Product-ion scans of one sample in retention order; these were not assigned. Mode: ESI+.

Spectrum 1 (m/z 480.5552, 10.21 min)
peak_mz | Intensity
:-: | :-:
137.010 | 8
140.965 | 7
240.917 | 8
242.291 | 7
258.853 | 7
276.929 | 7
281.191 | 9
294.152 | 10
298.926 | 9
301.136 | 7
303.860 | 8
343.131 | 10
362.865 | 7
411.328 | 8
444.823 | 7
457.292 | 8
478.282 | 12
480.553 | 100

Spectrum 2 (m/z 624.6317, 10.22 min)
peak_mz | Intensity
:-: | :-:
135.002 | 16
158.965 | 28
217.090 | 19
226.952 | 68
265.961 | 19
270.983 | 28
282.327 | 22
284.992 | 17
285.150 | 16
308.904 | 16
311.297 | 31
312.291 | 16
340.361 | 78
341.367 | 29
352.036 | 16
377.897 | 19
622.969 | 17
624.637 | 100

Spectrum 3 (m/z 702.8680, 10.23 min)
peak_mz | Intensity
:-: | :-:
95.087 | 11
135.108 | 10
139.107 | 10
158.965 | 32
184.075 | 65
185.070 | 9
226.954 | 100
227.952 | 15
279.272 | 11
294.941 | 27
337.278 | 40
338.283 | 10
362.928 | 35
364.261 | 23
430.918 | 10
437.192 | 11
633.905 | 9
667.251 | 17

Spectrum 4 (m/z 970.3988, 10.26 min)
peak_mz | Intensity
:-: | :-:
226.956 | 61
250.166 | 34
312.166 | 25
664.332 | 24
667.242 | 75
667.397 | 24
667.738 | 59
668.244 | 47
668.731 | 100
669.775 | 25
688.284 | 29
704.781 | 31
792.591 | 25
834.571 | 27
835.680 | 27
885.744 | 25
914.788 | 25
915.258 | 28

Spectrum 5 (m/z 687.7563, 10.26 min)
peak_mz | Intensity
:-: | :-:
150.129 | 82
226.948 | 100
263.132 | 32
265.965 | 36
279.126 | 32
294.931 | 37
362.933 | 39
436.888 | 31
443.921 | 32
532.844 | 42
541.316 | 51
562.816 | 38
644.052 | 37
667.231 | 37
667.742 | 32
668.219 | 31
668.745 | 39
685.585 | 32

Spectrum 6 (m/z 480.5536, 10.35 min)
peak_mz | Intensity
:-: | :-:
216.920 | 1
217.927 | 2
230.937 | 2
242.286 | 11
256.295 | 7
270.314 | 4
321.151 | 4
322.872 | 1
421.305 | 3
434.197 | 3
462.191 | 3
477.109 | 4
480.555 | 100

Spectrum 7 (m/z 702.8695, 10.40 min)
peak_mz | Intensity
:-: | :-:
135.007 | 9
141.164 | 7
158.964 | 16
184.075 | 44
185.057 | 7
226.953 | 100
228.956 | 13
265.258 | 7
294.945 | 15
337.277 | 14
362.931 | 30
364.265 | 7
430.921 | 30
450.871 | 8
451.886 | 7
561.510 | 7
623.049 | 7
700.503 | 8

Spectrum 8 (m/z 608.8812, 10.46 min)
peak_mz | Intensity
:-: | :-:
135.004 | 11
137.061 | 13
158.963 | 14
191.061 | 11
200.954 | 100
203.042 | 11
226.955 | 14
270.978 | 22
284.300 | 12
309.163 | 11
310.940 | 19
336.926 | 27
337.115 | 11
368.902 | 11
392.214 | 13
492.777 | 11
538.819 | 14
606.499 | 16

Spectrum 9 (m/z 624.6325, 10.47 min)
peak_mz | Intensity
:-: | :-:
162.935 | 17
200.956 | 17
216.922 | 50
218.924 | 18
226.954 | 50
227.958 | 16
277.144 | 17
311.299 | 16
312.300 | 20
330.890 | 18
340.361 | 70
452.305 | 16
452.784 | 22
491.452 | 17
492.543 | 18
622.028 | 24
623.045 | 20
624.631 | 100

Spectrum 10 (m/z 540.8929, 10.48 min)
peak_mz | Intensity
:-: | :-:
116.053 | 15
129.990 | 16
135.003 | 44
145.967 | 14
150.130 | 15
158.964 | 14
197.083 | 18
200.952 | 100
200.980 | 18
213.013 | 18
226.955 | 15
242.185 | 13
265.975 | 18
336.934 | 20
537.577 | 14
537.613 | 19
538.583 | 15
539.364 | 18

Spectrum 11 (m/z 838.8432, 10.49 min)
peak_mz | Intensity
:-: | :-:
158.963 | 26
207.994 | 17
226.953 | 100
227.956 | 26
294.937 | 17
352.914 | 17
362.927 | 30
430.920 | 91
431.926 | 21
498.904 | 52
566.888 | 49
766.404 | 20
766.594 | 17
768.596 | 36
835.656 | 43
835.707 | 22
836.657 | 21
836.696 | 18

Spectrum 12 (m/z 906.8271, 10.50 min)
peak_mz | Intensity
:-: | :-:
158.971 | 28
226.953 | 48
227.958 | 30
362.929 | 29
379.935 | 28
405.256 | 28
430.905 | 77
498.895 | 30
558.867 | 25
566.891 | 45
585.086 | 33
634.883 | 39
665.948 | 27
702.872 | 100
766.584 | 41
791.359 | 36
893.866 | 27
902.705 | 27

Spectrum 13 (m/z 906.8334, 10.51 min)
peak_mz | Intensity
:-: | :-:
158.963 | 20
218.915 | 25
226.950 | 100
227.952 | 24
233.113 | 24
294.933 | 23
362.926 | 39
430.922 | 83
498.907 | 86
530.884 | 25
540.886 | 21
557.888 | 20
635.891 | 24
684.300 | 25
702.875 | 22
766.587 | 24
776.742 | 21
821.623 | 23

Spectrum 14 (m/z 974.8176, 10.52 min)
peak_mz | Intensity
:-: | :-:
158.963 | 47
226.957 | 23
324.946 | 24
362.931 | 50
430.917 | 100
498.919 | 25
566.889 | 31
628.595 | 26
630.648 | 21
705.891 | 31
766.567 | 34
768.742 | 21
771.509 | 22
790.268 | 24
810.786 | 24
840.522 | 23
886.781 | 24
932.850 | 24

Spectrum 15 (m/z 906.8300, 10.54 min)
peak_mz | Intensity
:-: | :-:
129.988 | 20
158.965 | 41
172.115 | 18
226.953 | 21
270.973 | 22
294.951 | 21
362.929 | 33
363.931 | 18
380.952 | 20
430.921 | 100
457.199 | 19
498.906 | 97
514.888 | 24
566.893 | 43
702.875 | 22
714.026 | 19
767.567 | 22
835.648 | 25

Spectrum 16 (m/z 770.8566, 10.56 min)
peak_mz | Intensity
:-: | :-:
164.008 | 26
183.084 | 9
184.074 | 100
185.080 | 12
226.953 | 89
269.946 | 10
282.287 | 11
294.939 | 26
331.918 | 9
352.922 | 10
362.926 | 53
430.918 | 38
432.941 | 11
498.916 | 11
608.583 | 10
729.531 | 10
768.558 | 13
768.573 | 13

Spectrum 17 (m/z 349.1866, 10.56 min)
peak_mz | Intensity
:-: | :-:
135.007 | 22
243.097 | 15
282.869 | 18
290.186 | 20
305.166 | 19
331.207 | 15
345.802 | 13
347.247 | 15
349.188 | 100

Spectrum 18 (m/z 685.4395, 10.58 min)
peak_mz | Intensity
:-: | :-:
135.004 | 34
158.961 | 24
160.985 | 20
174.115 | 20
200.952 | 21
211.100 | 22
226.953 | 30
227.955 | 20
257.136 | 26
297.239 | 20
311.316 | 26
434.909 | 22
437.837 | 20
469.916 | 20
683.446 | 42
683.528 | 26
683.648 | 31
685.443 | 100

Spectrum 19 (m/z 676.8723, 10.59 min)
peak_mz | Intensity
:-: | :-:
129.990 | 22
184.073 | 23
200.955 | 100
238.114 | 25
266.971 | 21
270.986 | 33
287.227 | 25
299.346 | 24
336.927 | 57
340.041 | 22
343.227 | 22
362.925 | 32
404.944 | 24
405.200 | 22
408.834 | 22
489.843 | 21
674.625 | 25
675.323 | 30

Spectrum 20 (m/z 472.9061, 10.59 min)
peak_mz | Intensity
:-: | :-:
135.006 | 36
137.054 | 27
158.966 | 64
200.953 | 100
218.118 | 25
226.950 | 24
238.111 | 25
248.899 | 27
270.981 | 44
283.113 | 26
314.163 | 31
337.924 | 30
376.881 | 27
383.450 | 25
417.328 | 27
433.372 | 30
471.258 | 29
471.345 | 27

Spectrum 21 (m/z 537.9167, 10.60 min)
peak_mz | Intensity
:-: | :-:
123.042 | 25
129.988 | 22
135.053 | 20
149.056 | 23
158.965 | 36
173.079 | 32
200.951 | 100
223.096 | 33
226.955 | 34
244.975 | 24
279.201 | 21
300.887 | 26
307.158 | 22
336.933 | 22
405.212 | 23
409.224 | 21
429.882 | 21
535.369 | 23

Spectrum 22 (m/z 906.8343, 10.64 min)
peak_mz | Intensity
:-: | :-:
158.964 | 25
226.958 | 54
227.955 | 22
255.127 | 26
265.968 | 25
294.948 | 25
362.927 | 71
406.953 | 27
430.922 | 100
431.920 | 22
498.899 | 94
566.889 | 39
767.611 | 27
768.593 | 23
772.532 | 23
793.404 | 23
845.844 | 28
904.696 | 28

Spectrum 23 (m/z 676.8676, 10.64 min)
peak_mz | Intensity
:-: | :-:
135.004 | 18
184.075 | 16
200.953 | 100
221.120 | 15
226.954 | 47
237.117 | 15
265.962 | 42
270.981 | 47
271.144 | 16
279.126 | 16
336.935 | 22
359.174 | 15
480.558 | 17
553.287 | 21
582.884 | 14
608.387 | 17
608.574 | 15
614.539 | 14

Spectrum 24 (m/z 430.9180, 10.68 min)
peak_mz | Intensity
:-: | :-:
90.117 | 18
158.966 | 100
159.039 | 7
159.969 | 17
166.016 | 12
181.085 | 18
226.952 | 42
226.986 | 19
249.006 | 14
294.183 | 16
305.131 | 11
309.286 | 13
319.242 | 4
322.868 | 13
375.283 | 16
428.303 | 10
429.185 | 14
429.318 | 47

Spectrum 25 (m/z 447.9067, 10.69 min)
peak_mz | Intensity
:-: | :-:
90.975 | 49
106.972 | 35
135.002 | 41
153.050 | 31
158.965 | 100
174.946 | 34
175.950 | 25
235.126 | 42
242.914 | 32
242.939 | 36
311.309 | 28
315.197 | 47
357.223 | 33
361.233 | 43
408.069 | 30
445.260 | 28
445.310 | 25
446.319 | 35

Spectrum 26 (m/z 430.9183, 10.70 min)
peak_mz | Intensity
:-: | :-:
90.976 | 16
132.989 | 18
136.056 | 7
158.965 | 100
159.966 | 11
185.092 | 15
195.997 | 12
225.068 | 13
226.952 | 38
227.958 | 11
228.957 | 10
310.281 | 13
311.295 | 12
317.137 | 8
386.183 | 10
392.076 | 13
428.311 | 14
429.306 | 14

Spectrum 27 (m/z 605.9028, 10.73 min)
peak_mz | Intensity
:-: | :-:
158.961 | 16
165.050 | 18
200.953 | 100
216.926 | 18
226.950 | 31
230.928 | 14
265.963 | 30
266.967 | 15
268.962 | 15
277.161 | 15
291.129 | 18
297.112 | 15
336.926 | 50
352.907 | 13
388.906 | 14
548.438 | 15
603.371 | 15
604.324 | 14

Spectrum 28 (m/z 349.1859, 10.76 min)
peak_mz | Intensity
:-: | :-:
123.042 | 23
159.830 | 9
201.129 | 15
203.076 | 22
261.128 | 29
261.173 | 33
290.179 | 21
309.097 | 19
349.182 | 100

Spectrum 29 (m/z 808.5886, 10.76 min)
peak_mz | Intensity
:-: | :-:
146.982 | 62
158.963 | 37
184.074 | 49
190.171 | 34
200.955 | 34
226.955 | 100
265.965 | 80
362.934 | 34
385.921 | 33
401.940 | 48
469.929 | 35
566.931 | 37
569.313 | 36
604.540 | 34
669.611 | 40
749.509 | 72
751.510 | 41
808.581 | 60

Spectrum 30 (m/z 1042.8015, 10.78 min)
peak_mz | Intensity
:-: | :-:
106.951 | 50
158.963 | 60
226.953 | 39
270.980 | 38
278.099 | 50
363.931 | 41
430.919 | 75
431.929 | 44
470.287 | 46
556.939 | 40
619.507 | 40
634.873 | 100
638.795 | 48
702.869 | 69
704.882 | 44
770.891 | 41
825.273 | 45
932.863 | 54

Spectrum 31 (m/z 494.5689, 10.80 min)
peak_mz | Intensity
:-: | :-:
133.021 | 8
137.063 | 11
150.126 | 8
158.963 | 8
211.164 | 6
222.926 | 6
226.956 | 10
241.919 | 8
242.923 | 7
270.283 | 7
270.322 | 9
287.966 | 8
310.898 | 9
331.885 | 8
352.114 | 8
377.186 | 7
465.526 | 7
494.570 | 100

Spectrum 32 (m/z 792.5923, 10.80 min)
peak_mz | Intensity
:-: | :-:
130.162 | 36
146.981 | 54
158.965 | 48
184.076 | 100
185.079 | 81
195.012 | 38
226.957 | 72
294.958 | 38
362.944 | 49
491.346 | 36
506.270 | 37
533.814 | 34
607.558 | 55
733.513 | 92
774.807 | 38
789.613 | 38
790.528 | 75
792.595 | 58

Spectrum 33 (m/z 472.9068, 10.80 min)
peak_mz | Intensity
:-: | :-:
116.051 | 27
129.985 | 35
135.004 | 30
137.059 | 21
172.112 | 28
183.062 | 25
199.012 | 25
200.953 | 100
202.957 | 23
226.956 | 36
230.006 | 21
263.132 | 31
373.200 | 23
388.820 | 22
390.859 | 33
391.367 | 25
447.762 | 32
471.325 | 44

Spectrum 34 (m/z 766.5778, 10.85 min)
peak_mz | Intensity
:-: | :-:
135.004 | 24
146.978 | 26
164.011 | 37
184.074 | 43
203.053 | 24
226.951 | 100
362.937 | 26
430.917 | 41
605.557 | 39
612.286 | 26
627.531 | 43
707.500 | 49
708.498 | 27
709.509 | 28
711.532 | 25
726.510 | 46
727.554 | 26
766.581 | 71

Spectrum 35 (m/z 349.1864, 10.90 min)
peak_mz | Intensity
:-: | :-:
293.146 | 17
347.247 | 26
349.185 | 100

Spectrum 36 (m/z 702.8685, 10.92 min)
peak_mz | Intensity
:-: | :-:
129.992 | 5
158.964 | 13
184.074 | 9
216.923 | 5
226.954 | 100
227.951 | 5
228.956 | 6
265.961 | 4
294.938 | 10
336.925 | 6
337.277 | 5
339.292 | 5
362.929 | 16
390.859 | 4
430.919 | 10
502.870 | 5
526.847 | 4
533.106 | 5

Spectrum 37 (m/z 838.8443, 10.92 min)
peak_mz | Intensity
:-: | :-:
184.089 | 11
226.954 | 100
265.948 | 12
294.946 | 12
294.966 | 12
362.927 | 56
430.918 | 65
431.914 | 15
498.904 | 33
499.938 | 11
636.885 | 11
655.568 | 12
697.845 | 12
707.497 | 14
767.589 | 12
768.592 | 13
834.595 | 12
835.647 | 14

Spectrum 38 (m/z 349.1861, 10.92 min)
peak_mz | Intensity
:-: | :-:
79.062 | 3
215.019 | 12
293.129 | 18
303.156 | 18
345.288 | 24
349.184 | 100

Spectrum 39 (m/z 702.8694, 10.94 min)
peak_mz | Intensity
:-: | :-:
158.965 | 14
184.076 | 21
226.953 | 100
228.957 | 7
270.011 | 7
280.271 | 5
294.937 | 20
337.277 | 7
338.278 | 7
362.926 | 17
364.258 | 5
429.024 | 6
430.916 | 8
438.312 | 5
540.890 | 6
564.508 | 5
661.452 | 10
699.660 | 6

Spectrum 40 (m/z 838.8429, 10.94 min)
peak_mz | Intensity
:-: | :-:
135.004 | 14
146.981 | 14
150.127 | 15
158.963 | 25
207.998 | 16
226.954 | 58
265.978 | 14
286.991 | 18
294.940 | 46
362.932 | 50
430.916 | 100
455.426 | 14
498.911 | 53
566.888 | 44
669.208 | 14
771.511 | 19
777.535 | 16
835.664 | 26

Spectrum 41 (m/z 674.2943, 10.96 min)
peak_mz | Intensity
:-: | :-:
129.986 | 22
135.009 | 22
158.969 | 27
200.957 | 69
226.952 | 76
265.966 | 50
268.948 | 27
270.981 | 25
288.882 | 23
301.015 | 23
336.926 | 100
360.023 | 25
378.935 | 24
404.901 | 24
430.919 | 23
584.509 | 22
672.533 | 23
674.289 | 79

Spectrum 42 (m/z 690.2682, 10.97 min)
peak_mz | Intensity
:-: | :-:
129.992 | 31
142.948 | 25
145.957 | 25
148.941 | 24
200.954 | 43
216.921 | 44
226.950 | 100
265.961 | 25
276.936 | 26
285.933 | 27
295.944 | 28
309.281 | 25
475.828 | 26
537.905 | 32
557.301 | 34
619.452 | 39
619.531 | 59
625.485 | 33

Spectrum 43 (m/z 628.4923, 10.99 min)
peak_mz | Intensity
:-: | :-:
158.968 | 8
200.957 | 6
202.982 | 6
216.929 | 6
218.921 | 11
223.102 | 8
226.952 | 5
340.346 | 6
341.360 | 5
362.932 | 6
383.224 | 8
560.504 | 100
560.585 | 8
561.510 | 48
562.511 | 13
563.520 | 9
573.823 | 6
625.656 | 10

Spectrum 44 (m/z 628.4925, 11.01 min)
peak_mz | Intensity
:-: | :-:
176.970 | 10
216.929 | 7
226.952 | 21
243.094 | 6
270.980 | 7
272.989 | 6
290.953 | 6
310.908 | 7
359.336 | 7
422.851 | 6
434.894 | 6
560.507 | 100
561.005 | 7
561.506 | 51
562.512 | 12
626.317 | 7
626.628 | 8
626.900 | 8

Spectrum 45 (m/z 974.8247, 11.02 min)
peak_mz | Intensity
:-: | :-:
179.087 | 21
226.958 | 55
299.088 | 24
362.932 | 54
430.916 | 100
431.942 | 29
470.935 | 20
498.902 | 33
502.865 | 20
560.498 | 20
566.892 | 51
632.623 | 24
634.879 | 34
635.871 | 22
702.866 | 30
770.537 | 26
835.665 | 22
843.889 | 23

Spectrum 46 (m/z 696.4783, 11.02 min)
peak_mz | Intensity
:-: | :-:
129.990 | 9
150.124 | 8
158.968 | 15
218.920 | 13
226.955 | 13
230.931 | 13
270.979 | 8
319.196 | 9
340.023 | 11
354.909 | 16
386.359 | 9
496.264 | 9
560.511 | 100
561.511 | 24
562.504 | 10
563.506 | 11
629.533 | 7
638.886 | 9

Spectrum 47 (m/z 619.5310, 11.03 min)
peak_mz | Intensity
:-: | :-:
123.940 | 10
137.094 | 9
158.966 | 12
209.084 | 10
226.953 | 10
236.943 | 8
265.965 | 12
380.898 | 10
389.298 | 13
433.376 | 10
447.358 | 9
560.505 | 9
606.866 | 12
616.583 | 9
617.166 | 8
617.441 | 10
617.476 | 10
619.530 | 100

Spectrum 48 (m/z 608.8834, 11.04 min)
peak_mz | Intensity
:-: | :-:
135.004 | 36
158.966 | 29
175.956 | 25
186.093 | 25
198.959 | 23
200.953 | 100
201.966 | 21
226.952 | 30
265.966 | 30
266.959 | 21
268.284 | 22
268.940 | 22
270.976 | 28
284.292 | 22
299.188 | 21
434.890 | 27
524.178 | 31
558.851 | 22

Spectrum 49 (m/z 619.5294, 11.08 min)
peak_mz | Intensity
:-: | :-:
150.129 | 5
158.966 | 10
226.956 | 10
227.958 | 4
276.926 | 6
312.877 | 4
313.275 | 5
362.927 | 6
364.941 | 4
385.186 | 5
419.893 | 5
420.852 | 5
488.839 | 5
515.213 | 6
525.377 | 4
612.424 | 4
617.225 | 6
619.532 | 100

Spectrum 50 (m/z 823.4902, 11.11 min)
peak_mz | Intensity
:-: | :-:
158.967 | 37
184.074 | 18
226.955 | 100
242.923 | 11
294.933 | 10
352.903 | 14
353.168 | 13
366.906 | 11
434.902 | 11
476.210 | 10
494.576 | 16
619.545 | 25
620.526 | 17
620.563 | 11
657.389 | 11
718.865 | 13
820.623 | 11
820.660 | 15

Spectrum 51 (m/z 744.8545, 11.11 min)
peak_mz | Intensity
:-: | :-:
184.074 | 100
197.981 | 23
200.955 | 87
226.952 | 65
265.966 | 34
270.973 | 51
336.929 | 46
338.941 | 27
376.892 | 26
404.918 | 40
430.910 | 33
472.903 | 31
605.551 | 40
606.552 | 79
607.541 | 21
619.537 | 29
705.488 | 26
743.010 | 23

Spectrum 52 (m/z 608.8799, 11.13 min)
peak_mz | Intensity
:-: | :-:
135.001 | 16
135.106 | 21
158.963 | 14
200.954 | 100
217.093 | 14
226.949 | 17
235.099 | 13
285.021 | 13
294.948 | 15
336.930 | 24
345.173 | 16
351.181 | 15
395.828 | 17
404.920 | 13
407.993 | 13
446.904 | 15
470.844 | 13
538.597 | 13

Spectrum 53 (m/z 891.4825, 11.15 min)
peak_mz | Intensity
:-: | :-:
158.965 | 22
218.915 | 6
226.952 | 100
227.954 | 11
228.960 | 6
286.964 | 5
294.940 | 16
295.949 | 7
336.936 | 7
362.929 | 10
369.193 | 6
483.083 | 6
592.804 | 6
619.537 | 13
702.844 | 5
706.833 | 6
798.839 | 6
880.817 | 5

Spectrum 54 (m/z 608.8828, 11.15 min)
peak_mz | Intensity
:-: | :-:
135.005 | 23
158.960 | 27
173.098 | 14
200.953 | 100
202.951 | 17
226.959 | 25
235.126 | 15
239.092 | 14
265.964 | 28
276.929 | 17
309.328 | 17
336.922 | 27
339.084 | 15
366.894 | 15
407.410 | 15
428.254 | 16
475.125 | 14
543.481 | 17

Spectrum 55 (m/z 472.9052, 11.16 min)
peak_mz | Intensity
:-: | :-:
129.986 | 53
135.002 | 95
138.067 | 62
158.968 | 100
200.952 | 38
226.959 | 43
244.906 | 47
265.968 | 38
270.977 | 45
273.015 | 44
363.202 | 46
398.879 | 48
401.268 | 41
405.184 | 52
419.094 | 43
430.382 | 39
456.182 | 38
471.363 | 62

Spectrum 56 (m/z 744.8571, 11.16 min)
peak_mz | Intensity
:-: | :-:
90.979 | 20
184.073 | 100
185.084 | 22
200.952 | 54
226.952 | 25
266.965 | 19
270.979 | 33
317.211 | 18
329.124 | 18
336.926 | 70
362.931 | 43
401.941 | 19
404.921 | 34
585.524 | 29
605.557 | 87
606.558 | 32
610.854 | 22
619.543 | 24

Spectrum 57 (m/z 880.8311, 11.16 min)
peak_mz | Intensity
:-: | :-:
217.107 | 75
218.916 | 69
219.118 | 33
226.952 | 80
474.951 | 38
494.572 | 35
504.196 | 31
572.946 | 32
605.904 | 35
608.885 | 100
673.889 | 37
674.906 | 35
676.472 | 40
676.859 | 51
745.872 | 35
746.878 | 38
807.746 | 38
810.584 | 31

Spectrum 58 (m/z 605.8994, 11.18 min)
peak_mz | Intensity
:-: | :-:
129.991 | 30
158.967 | 57
179.903 | 30
197.977 | 29
200.954 | 98
215.025 | 41
226.952 | 56
244.981 | 27
265.964 | 100
336.929 | 35
357.208 | 27
367.898 | 29
378.927 | 27
432.039 | 34
442.916 | 31
473.989 | 38
532.880 | 27
603.351 | 32

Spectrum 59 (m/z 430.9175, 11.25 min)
peak_mz | Intensity
:-: | :-:
90.979 | 14
158.965 | 100
159.056 | 10
159.964 | 12
193.088 | 12
226.954 | 87
244.063 | 12
262.029 | 10
263.165 | 13
268.307 | 14
289.204 | 10
311.300 | 14
312.293 | 10
315.201 | 14
340.886 | 10
359.216 | 19
362.247 | 16
429.330 | 27

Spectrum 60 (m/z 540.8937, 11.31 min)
peak_mz | Intensity
:-: | :-:
129.988 | 13
135.004 | 46
158.963 | 25
162.047 | 12
197.972 | 12
200.954 | 100
203.056 | 12
225.083 | 12
226.954 | 16
228.957 | 12
264.280 | 15
265.966 | 16
313.352 | 14
344.231 | 12
428.402 | 13
495.536 | 19
520.598 | 14
538.609 | 14

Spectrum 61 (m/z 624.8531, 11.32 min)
peak_mz | Intensity
:-: | :-:
158.962 | 15
200.953 | 38
216.927 | 33
218.918 | 17
226.954 | 100
227.955 | 17
265.967 | 15
269.106 | 15
285.009 | 19
286.954 | 18
309.146 | 16
311.295 | 35
313.303 | 16
319.220 | 17
336.926 | 18
340.363 | 25
354.902 | 15
622.025 | 26

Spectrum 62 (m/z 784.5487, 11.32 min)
peak_mz | Intensity
:-: | :-:
119.085 | 28
122.098 | 56
158.965 | 32
184.074 | 100
226.953 | 50
227.952 | 29
362.934 | 84
367.180 | 29
378.918 | 39
380.960 | 28
392.289 | 31
430.910 | 34
551.327 | 53
571.808 | 31
598.974 | 32
607.397 | 31
608.387 | 34
725.493 | 45

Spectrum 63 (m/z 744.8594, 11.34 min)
peak_mz | Intensity
:-: | :-:
120.969 | 29
158.966 | 25
184.074 | 100
200.955 | 69
226.954 | 59
247.240 | 22
270.983 | 38
336.932 | 73
362.932 | 29
381.932 | 21
404.920 | 28
430.920 | 39
605.550 | 62
606.556 | 48
606.600 | 30
607.551 | 28
615.837 | 22
710.849 | 22

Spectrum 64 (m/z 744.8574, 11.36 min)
peak_mz | Intensity
:-: | :-:
184.074 | 100
200.953 | 62
226.881 | 21
226.954 | 64
265.969 | 35
270.975 | 19
294.937 | 19
336.930 | 53
337.978 | 19
338.974 | 31
404.927 | 29
405.923 | 18
456.875 | 21
472.923 | 23
605.557 | 54
606.557 | 32
683.478 | 20
683.516 | 20

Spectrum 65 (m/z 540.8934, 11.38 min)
peak_mz | Intensity
:-: | :-:
129.988 | 50
135.004 | 34
158.968 | 37
200.951 | 100
202.963 | 32
208.101 | 30
226.951 | 72
256.269 | 41
265.960 | 58
266.286 | 57
285.301 | 38
302.309 | 31
303.308 | 40
316.874 | 31
367.173 | 35
522.521 | 44
523.516 | 35
538.392 | 31

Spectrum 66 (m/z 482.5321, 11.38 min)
peak_mz | Intensity
:-: | :-:
162.945 | 13
183.067 | 14
200.946 | 21
205.089 | 16
205.126 | 12
211.040 | 12
226.953 | 12
230.934 | 17
254.292 | 17
281.138 | 22
298.933 | 16
324.343 | 13
345.232 | 17
364.189 | 12
443.297 | 14
463.244 | 12
480.563 | 13
482.538 | 100

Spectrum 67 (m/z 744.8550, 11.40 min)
peak_mz | Intensity
:-: | :-:
129.990 | 22
135.009 | 39
158.966 | 21
184.074 | 83
200.955 | 35
226.952 | 100
227.955 | 23
265.962 | 46
336.721 | 19
336.929 | 87
362.930 | 22
394.250 | 25
404.918 | 26
480.851 | 21
605.556 | 78
606.548 | 45
607.560 | 20
683.500 | 21

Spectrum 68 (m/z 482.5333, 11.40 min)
peak_mz | Intensity
:-: | :-:
133.101 | 11
137.059 | 15
152.081 | 14
158.966 | 13
208.946 | 11
226.255 | 10
230.249 | 16
230.936 | 13
243.255 | 15
254.286 | 56
258.286 | 17
283.318 | 18
350.969 | 15
394.463 | 14
439.288 | 14
464.532 | 12
465.531 | 12
482.533 | 100

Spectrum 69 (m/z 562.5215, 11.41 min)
peak_mz | Intensity
:-: | :-:
135.004 | 40
158.967 | 36
161.023 | 17
216.932 | 19
226.954 | 52
235.099 | 22
265.958 | 21
279.149 | 19
285.930 | 17
387.193 | 18
421.869 | 22
525.313 | 18
546.501 | 18
559.347 | 18
559.384 | 33
559.537 | 36
560.514 | 31
562.523 | 100

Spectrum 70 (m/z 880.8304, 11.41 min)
peak_mz | Intensity
:-: | :-:
158.963 | 31
216.926 | 39
217.103 | 24
226.952 | 100
265.963 | 32
338.962 | 27
362.935 | 42
404.919 | 37
430.904 | 25
430.920 | 28
430.928 | 36
470.939 | 52
472.909 | 41
474.933 | 32
493.245 | 31
498.914 | 26
712.808 | 31
721.736 | 25

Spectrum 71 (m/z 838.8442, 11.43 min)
peak_mz | Intensity
:-: | :-:
158.965 | 11
176.138 | 13
226.952 | 96
270.162 | 15
294.939 | 44
295.940 | 12
362.930 | 81
363.939 | 19
430.915 | 100
432.931 | 14
480.903 | 11
498.903 | 38
503.897 | 12
566.890 | 26
594.312 | 13
681.819 | 11
776.797 | 11
835.651 | 16

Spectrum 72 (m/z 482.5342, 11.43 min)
peak_mz | Intensity
:-: | :-:
129.985 | 13
142.962 | 12
158.963 | 12
226.254 | 24
227.258 | 17
230.257 | 11
242.932 | 13
254.284 | 23
255.285 | 13
259.285 | 13
265.974 | 13
282.314 | 17
312.078 | 16
369.924 | 14
413.179 | 13
464.521 | 23
465.531 | 14
482.532 | 100

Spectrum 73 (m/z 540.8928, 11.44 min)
peak_mz | Intensity
:-: | :-:
129.987 | 31
132.963 | 17
132.986 | 16
135.003 | 29
200.953 | 100
227.958 | 17
256.256 | 18
265.968 | 11
266.967 | 15
285.298 | 14
335.200 | 12
354.269 | 11
381.049 | 13
404.201 | 15
411.248 | 11
522.523 | 18
523.537 | 15
537.618 | 15

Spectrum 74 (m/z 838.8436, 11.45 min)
peak_mz | Intensity
:-: | :-:
120.969 | 11
136.112 | 9
158.965 | 26
193.963 | 8
204.949 | 9
226.953 | 100
226.986 | 9
294.944 | 16
362.929 | 74
381.302 | 11
430.916 | 73
498.908 | 30
566.890 | 17
708.516 | 10
770.496 | 17
771.512 | 13
835.676 | 19
836.563 | 9

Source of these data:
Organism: Homo sapiens
Instrument: maXis
Clinical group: cystic fibrosis
Method: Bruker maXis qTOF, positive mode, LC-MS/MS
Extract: ethyl acetate then methanol
Material: sputum
Dataset: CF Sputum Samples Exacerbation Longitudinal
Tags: cystic fibrosis, sputum
